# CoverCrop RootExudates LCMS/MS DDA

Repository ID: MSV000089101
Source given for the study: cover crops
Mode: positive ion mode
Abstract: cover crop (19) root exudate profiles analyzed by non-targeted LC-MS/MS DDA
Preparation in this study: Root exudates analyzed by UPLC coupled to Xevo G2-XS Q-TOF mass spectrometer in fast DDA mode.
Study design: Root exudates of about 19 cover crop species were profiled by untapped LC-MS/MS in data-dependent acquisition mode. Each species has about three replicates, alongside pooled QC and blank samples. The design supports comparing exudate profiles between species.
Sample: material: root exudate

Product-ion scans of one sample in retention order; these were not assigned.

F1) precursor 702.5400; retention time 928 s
(177.112,26%), (253.998,35%), (259.091,33%), (270.980,43%), (366.114,26%), (401.414,39%), (415.262,84%), (416.996,29%), (459.279,29%), (503.318,26%), (504.304,36%), (517.421,29%), (518.156,29%), (541.357,30%), (563.510,35%), (587.443,29%), (607.398,100%), (685.528,29%), (702.544,64%)

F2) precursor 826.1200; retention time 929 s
(209.793,28%), (301.073,11%), (317.155,11%), (430.250,12%), (526.925,10%), (547.468,27%), (547.486,10%), (548.466,13%), (548.487,12%), (629.592,13%), (645.163,14%), (659.065,10%), (741.531,37%), (748.958,11%), (753.777,14%), (783.083,10%), (788.689,13%), (791.515,10%), (826.112,100%)

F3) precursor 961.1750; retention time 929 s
(175.136,45%), (299.150,94%), (454.219,55%), (492.988,100%), (741.529,64%), (753.584,40%), (823.956,38%)

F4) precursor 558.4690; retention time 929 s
(203.080,65%), (301.082,42%), (318.948,42%), (344.132,42%), (517.451,44%), (517.498,100%)

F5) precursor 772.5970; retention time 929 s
(59.052,11%), (65.899,9%), (124.121,11%), (199.178,9%), (221.082,16%), (333.195,9%), (418.990,9%), (428.692,22%), (467.293,8%), (496.326,8%), (511.164,10%), (524.250,9%), (641.420,8%), (678.093,11%), (678.769,9%), (692.932,10%), (713.701,9%), (726.563,9%), (727.498,9%), (730.145,11%), (743.428,9%), (772.594,100%)

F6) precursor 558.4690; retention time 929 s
(139.064,28%), (203.108,15%), (212.990,16%), (237.128,26%), (296.175,16%), (355.020,16%), (456.238,13%), (477.316,21%), (496.353,18%), (517.465,100%)

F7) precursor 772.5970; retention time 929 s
(278.166,8%), (417.766,21%), (435.281,7%), (447.294,17%), (455.226,7%), (579.370,10%), (681.396,8%), (731.402,8%), (731.570,10%), (736.479,8%), (737.508,7%), (750.837,7%), (770.926,10%), (772.595,100%)

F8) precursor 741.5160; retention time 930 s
(80.051,9%), (117.093,11%), (123.936,4%), (176.136,6%), (281.065,6%), (282.053,11%), (289.173,7%), (341.958,9%), (355.058,4%), (387.234,4%), (387.249,5%), (485.302,6%), (486.292,7%), (593.551,4%), (595.445,7%), (595.974,7%), (674.626,4%), (735.495,4%), (741.524,100%)

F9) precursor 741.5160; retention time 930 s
(101.100,7%), (175.132,6%), (183.068,6%), (287.085,8%), (295.170,8%), (351.219,7%), (446.269,7%), (454.337,6%), (485.289,9%), (540.489,7%), (569.334,8%), (613.481,8%), (666.601,6%), (699.536,15%), (741.514,100%)

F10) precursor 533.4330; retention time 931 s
(207.175,81%), (262.993,50%), (351.252,100%), (452.956,67%), (476.313,58%), (523.230,56%), (523.287,89%)

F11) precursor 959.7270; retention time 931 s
(244.162,22%), (297.169,26%), (298.173,26%), (570.012,20%), (760.021,28%), (777.905,26%), (809.955,26%), (921.129,20%), (931.599,20%), (931.647,36%), (931.940,22%), (959.726,100%)

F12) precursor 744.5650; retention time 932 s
(104.990,35%), (129.055,20%), (233.083,27%), (297.987,27%), (301.122,22%), (371.222,38%), (488.339,51%), (495.052,21%), (507.246,25%), (574.198,20%), (590.162,25%), (590.876,31%), (646.413,25%), (699.519,30%), (709.183,22%), (717.519,21%), (723.991,100%), (729.488,26%)

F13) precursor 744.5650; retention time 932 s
(80.048,19%), (100.119,29%), (114.054,20%), (236.128,100%), (273.155,18%), (351.226,24%), (450.293,45%), (474.314,18%), (496.838,17%), (502.348,35%), (503.362,21%), (520.854,19%), (524.298,16%), (524.877,17%), (534.048,17%), (604.520,18%), (677.493,20%), (699.179,27%), (699.441,26%)

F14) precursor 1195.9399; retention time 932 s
(533.453,72%), (534.397,8%), (534.449,11%), (535.450,4%), (673.238,4%), (685.440,100%), (686.421,18%), (686.446,30%), (789.804,5%), (791.884,8%), (801.470,4%), (992.282,5%), (1062.523,5%)

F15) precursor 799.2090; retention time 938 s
(275.138,32%), (299.966,34%), (323.037,32%), (495.166,51%), (562.858,51%), (631.786,36%), (680.995,39%), (702.950,100%), (799.211,78%)

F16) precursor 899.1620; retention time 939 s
(187.128,12%), (238.187,11%), (363.253,6%), (413.941,5%), (521.863,5%), (527.017,5%), (572.386,5%), (578.770,5%), (657.146,5%), (732.125,4%), (750.174,6%), (819.923,5%), (831.113,4%), (858.955,5%), (865.090,4%), (899.165,100%)

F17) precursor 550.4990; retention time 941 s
(111.047,4%), (128.073,16%), (182.154,8%), (182.161,6%), (210.152,100%), (211.155,6%), (439.204,6%), (495.267,8%), (495.285,20%)

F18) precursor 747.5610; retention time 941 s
(117.092,41%), (134.094,41%), (211.036,48%), (222.114,64%), (231.159,55%), (291.852,100%), (302.200,50%), (387.234,45%), (395.127,41%), (461.163,41%), (474.798,45%), (489.347,50%), (516.027,45%), (525.355,52%), (536.424,43%), (559.468,50%), (568.472,73%), (592.683,41%), (670.962,77%), (698.473,55%), (733.466,50%)

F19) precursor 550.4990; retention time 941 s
(128.069,9%), (128.075,8%), (182.150,5%), (209.113,5%), (210.150,100%), (211.152,8%), (224.173,7%), (260.024,4%), (495.262,8%), (550.492,5%)

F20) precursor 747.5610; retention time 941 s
(185.111,54%), (198.119,51%), (210.086,83%), (301.143,51%), (437.280,51%), (440.265,51%), (440.996,69%), (506.171,57%), (510.997,66%), (547.460,66%), (548.341,57%), (582.869,86%), (611.428,100%), (689.569,71%), (702.481,51%), (707.527,69%), (713.529,57%), (727.991,54%)

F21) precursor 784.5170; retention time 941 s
(111.079,50%), (117.092,60%), (385.190,57%), (389.307,71%), (454.994,45%), (493.288,43%), (537.867,43%), (649.082,88%), (702.246,62%), (716.961,43%), (748.328,100%), (780.912,48%)

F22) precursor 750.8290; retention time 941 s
(74.102,87%), (238.180,61%), (301.175,73%), (495.442,32%), (523.419,34%), (541.078,34%), (587.531,29%), (638.673,32%), (663.449,29%), (668.986,35%), (669.470,32%), (691.580,35%), (692.767,100%)

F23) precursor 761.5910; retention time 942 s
(100.113,19%), (100.120,18%), (101.079,11%), (198.130,10%), (281.054,11%), (282.042,6%), (283.057,9%), (345.010,7%), (354.020,9%), (357.072,6%), (389.241,8%), (422.162,6%), (505.091,6%), (506.926,7%), (546.451,9%), (602.979,8%), (641.927,6%), (663.460,13%), (715.469,6%), (761.593,100%)

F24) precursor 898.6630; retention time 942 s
(100.113,9%), (191.035,5%), (247.080,5%), (259.936,7%), (412.291,9%), (571.881,20%), (739.775,8%), (746.933,14%), (776.272,11%), (787.566,6%), (796.574,7%), (806.828,8%), (816.891,6%), (832.474,5%), (858.887,8%), (863.743,9%), (865.497,6%), (896.833,5%), (898.656,100%)

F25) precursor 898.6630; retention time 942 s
(121.101,8%), (235.116,9%), (298.239,9%), (370.042,31%), (375.236,9%), (463.168,22%), (663.491,9%), (693.723,9%), (754.498,10%), (760.916,9%), (763.438,27%), (809.027,15%), (810.660,11%), (814.603,9%), (834.396,9%), (898.663,100%)

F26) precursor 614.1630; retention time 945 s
(177.111,33%), (223.071,20%), (223.085,100%), (267.012,39%), (269.001,25%), (269.987,34%), (283.059,48%), (305.004,28%), (327.201,29%), (329.169,23%), (344.178,25%), (356.074,25%), (357.067,97%), (358.068,23%), (358.081,25%), (361.129,25%), (415.248,23%), (415.267,46%), (419.024,28%), (420.040,23%), (547.474,24%), (574.506,29%), (579.399,25%), (597.439,29%)

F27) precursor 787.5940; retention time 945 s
(107.964,22%), (125.089,40%), (173.148,29%), (186.118,24%), (238.961,52%), (276.997,27%), (470.302,24%), (569.385,39%), (603.424,33%), (630.732,22%), (671.923,23%), (704.658,50%), (728.382,28%), (731.461,35%), (747.611,52%), (758.585,47%), (764.854,22%), (765.193,28%), (773.149,23%), (787.595,100%)

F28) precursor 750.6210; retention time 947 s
(138.091,23%), (238.177,23%), (256.195,100%), (284.182,31%), (312.222,24%), (326.239,26%), (411.163,28%), (450.423,23%), (488.327,42%), (495.432,23%), (496.461,41%), (502.359,28%), (512.402,27%), (520.380,31%), (522.404,86%), (522.427,62%), (523.442,51%), (541.442,63%), (550.475,40%), (551.455,24%), (563.486,42%), (607.401,26%), (612.488,38%), (626.498,40%), (652.970,26%), (661.634,31%), (715.552,26%), (733.633,29%)

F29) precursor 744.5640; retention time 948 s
(222.107,38%), (269.944,100%), (316.271,42%), (433.093,44%), (439.176,71%), (463.351,56%), (559.450,40%), (661.532,44%), (715.498,48%), (717.502,56%), (726.742,42%), (742.139,46%)

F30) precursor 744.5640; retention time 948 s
(222.113,100%), (235.166,25%), (237.133,25%), (307.724,51%), (311.176,22%), (347.114,22%), (455.140,25%), (624.726,26%), (644.948,44%), (663.452,32%), (676.272,38%), (677.445,25%), (716.526,31%), (718.504,22%)

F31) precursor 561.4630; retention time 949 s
(191.005,60%), (256.961,60%), (292.192,90%), (351.255,100%), (401.174,93%), (521.469,70%), (530.847,63%)

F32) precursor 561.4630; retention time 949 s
(179.105,65%), (195.060,49%), (195.123,89%), (216.071,65%), (258.889,57%), (331.140,51%), (337.973,54%), (351.031,54%), (351.910,49%), (364.165,100%), (385.065,76%), (440.131,51%), (476.169,49%), (478.217,89%)

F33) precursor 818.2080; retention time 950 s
(322.955,10%), (387.237,16%), (400.999,14%), (407.957,17%), (416.068,11%), (429.105,11%), (438.220,12%), (490.051,12%), (520.387,11%), (538.464,11%), (563.048,10%), (563.080,11%), (564.066,11%), (565.893,10%), (577.428,10%), (633.300,10%), (651.405,27%), (670.756,14%), (681.364,16%), (712.599,16%), (755.536,15%), (755.559,12%), (756.532,15%), (756.553,11%), (777.963,11%), (778.387,11%), (802.790,14%), (818.212,100%)

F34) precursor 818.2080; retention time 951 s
(221.074,6%), (221.084,6%), (267.130,18%), (281.048,7%), (282.050,6%), (282.061,8%), (307.189,7%), (351.032,7%), (386.264,6%), (400.973,6%), (429.114,9%), (546.380,7%), (563.087,6%), (582.325,6%), (628.163,7%), (683.815,6%), (729.922,7%), (734.579,7%), (741.658,6%), (755.551,6%), (771.450,6%), (772.607,6%), (796.561,6%), (801.447,7%), (802.916,9%), (818.208,100%)

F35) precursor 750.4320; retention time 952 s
(74.100,44%), (124.072,32%), (136.049,24%), (175.091,36%), (210.152,33%), (224.169,49%), (226.148,24%), (259.108,24%), (291.167,24%), (447.257,37%), (469.293,29%), (494.390,28%), (495.438,32%), (509.457,27%), (510.471,44%), (522.409,24%), (523.465,36%), (523.482,100%), (536.432,27%), (550.432,29%), (553.973,47%), (607.418,67%), (624.960,39%), (645.921,33%), (669.468,31%), (699.974,25%), (714.496,36%)

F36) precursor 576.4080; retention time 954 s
(87.049,28%), (89.054,41%), (195.123,100%), (203.065,26%), (221.077,25%), (247.112,25%), (278.282,26%), (281.044,25%), (281.055,39%), (311.309,37%), (326.971,38%), (356.070,24%), (357.154,39%), (359.308,33%), (381.118,30%), (415.044,34%), (485.319,29%)

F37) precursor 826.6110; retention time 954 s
(127.147,22%), (227.060,19%), (299.022,27%), (487.142,25%), (507.380,19%), (538.206,17%), (545.197,20%), (550.399,24%), (574.933,27%), (599.010,20%), (612.728,21%), (663.509,22%), (683.870,24%), (819.016,19%), (826.602,100%)

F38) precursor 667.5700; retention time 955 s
(101.099,40%), (199.991,38%), (217.056,36%), (255.060,36%), (287.156,40%), (301.181,36%), (304.011,54%), (322.136,68%), (418.147,94%), (453.236,72%), (455.197,40%), (499.119,100%), (542.387,62%), (567.370,40%), (577.248,50%), (640.363,36%)

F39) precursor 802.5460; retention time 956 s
(74.096,42%), (81.069,42%), (175.148,38%), (215.146,62%), (324.225,60%), (439.371,44%), (461.163,38%), (563.378,38%), (564.399,54%), (573.499,44%), (620.403,60%), (678.918,42%), (691.455,38%), (693.026,42%), (705.175,40%), (718.591,38%), (719.511,52%), (752.413,42%), (799.794,40%), (802.548,100%)

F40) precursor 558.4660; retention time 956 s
(237.064,23%), (291.952,23%), (302.979,26%), (325.210,26%), (389.274,100%), (444.273,31%)

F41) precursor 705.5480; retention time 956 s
(231.029,26%), (250.136,19%), (313.231,24%), (362.289,19%), (529.119,56%), (551.340,21%), (565.094,41%), (565.494,22%), (614.402,26%), (664.448,29%), (673.445,100%), (677.385,22%)

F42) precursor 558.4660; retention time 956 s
(107.965,47%), (133.083,49%), (314.107,49%), (430.374,100%)

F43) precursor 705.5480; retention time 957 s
(103.080,64%), (364.128,99%), (440.526,47%), (441.305,74%), (449.326,49%), (556.462,52%), (607.382,52%), (607.401,100%), (622.963,45%), (648.549,45%)

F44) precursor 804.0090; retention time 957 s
(81.031,69%), (115.079,91%), (243.944,63%), (311.210,100%), (313.161,57%), (327.246,54%), (380.248,80%), (433.265,94%), (444.474,51%), (538.502,54%), (599.180,71%), (639.521,94%), (656.960,94%), (682.473,69%), (722.956,51%), (723.570,97%)

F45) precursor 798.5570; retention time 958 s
(407.124,43%), (505.230,36%), (584.960,59%), (622.199,34%), (623.408,66%), (649.972,46%), (685.505,34%), (709.559,36%), (714.560,48%), (793.183,64%), (798.559,100%)

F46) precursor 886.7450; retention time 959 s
(369.372,30%), (507.904,42%), (575.960,33%), (607.323,30%), (708.488,53%), (802.662,30%), (805.311,100%), (823.949,33%), (867.938,55%)

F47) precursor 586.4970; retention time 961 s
(89.062,16%), (124.122,22%), (231.098,17%), (304.256,23%), (314.896,16%), (315.133,18%), (379.295,26%), (426.114,22%), (482.203,17%), (545.519,33%), (586.491,100%)

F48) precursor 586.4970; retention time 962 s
(295.045,74%), (309.045,100%), (450.949,71%), (456.038,65%), (511.131,62%), (546.503,82%), (547.475,59%), (559.440,56%)

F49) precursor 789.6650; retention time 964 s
(126.130,62%), (181.193,45%), (245.080,45%), (358.974,48%), (370.046,43%), (397.280,57%), (411.202,100%), (457.319,90%), (462.391,60%), (503.668,83%), (562.070,64%), (636.416,55%), (674.510,76%), (674.562,55%), (690.428,76%), (705.555,45%), (725.059,43%), (730.589,83%), (749.646,45%), (749.949,50%), (789.659,90%)

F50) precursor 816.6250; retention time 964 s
(329.051,7%), (637.181,6%), (770.582,10%), (773.313,6%), (776.892,5%), (781.993,7%), (789.189,10%), (794.222,17%), (816.628,100%)

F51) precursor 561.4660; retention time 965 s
(117.014,10%), (139.113,6%), (213.112,5%), (247.043,7%), (282.293,10%), (320.151,5%), (340.047,4%), (384.332,12%), (489.302,7%), (515.347,4%), (517.295,5%), (551.706,5%), (561.469,100%)
